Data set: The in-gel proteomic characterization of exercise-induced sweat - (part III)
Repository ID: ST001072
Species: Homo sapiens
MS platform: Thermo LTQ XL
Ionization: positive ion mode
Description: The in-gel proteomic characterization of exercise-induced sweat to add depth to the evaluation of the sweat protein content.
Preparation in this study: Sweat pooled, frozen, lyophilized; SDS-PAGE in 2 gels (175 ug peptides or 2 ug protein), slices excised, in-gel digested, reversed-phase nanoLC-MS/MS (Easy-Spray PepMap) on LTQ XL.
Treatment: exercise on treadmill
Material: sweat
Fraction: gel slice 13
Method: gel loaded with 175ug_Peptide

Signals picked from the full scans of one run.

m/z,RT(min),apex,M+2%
599.842,8.21,5.7e2,-
678.809,8.21,5.7e2,-
500.873,8.21,4.7e2,-
724.824,8.37,1.0e3,-
459.917,8.37,8.1e2,-
484.842,8.37,7.8e2,-
630.825,8.37,7.4e2,-
362.898,8.37,6.5e2,-
413.926,8.37,6.1e2,-
732.821,8.37,5.8e2,-
669.828,8.37,5.4e2,-
857.788,8.37,4.9e2,-
435.907,8.53,1.1e3,-
354.078,8.53,6.1e2,-
868.779,8.53,5.3e2,-
539.827,8.53,4.6e2,-
779.723,8.53,4.2e2,-
704.812,8.53,3.5e2,-
395.849,8.69,9.0e2,-
767.790,8.69,8.1e2,-
418.881,8.69,7.8e2,-
853.784,8.69,4.6e2,-
459.868,8.85,9.1e2,-
430.095,8.85,7.3e2,-
364.889,8.85,7.1e2,-
833.826,8.85,6.5e2,-
485.838,8.85,6.4e2,-
669.784,8.85,5.0e2,-
552.938,8.85,4.1e2,-
649.788,9.01,2.5e3,-
429.951,9.01,1.2e3,-
525.939,9.01,1.1e3,-
841.781,9.01,7.4e2,-
484.831,9.01,6.8e2,-
872.705,9.01,5.1e2,-
376.860,9.01,4.2e2,-
426.952,9.15,1.0e3,-
560.830,9.15,9.0e2,-
736.775,9.15,8.3e2,-
486.846,9.15,6.1e2,-
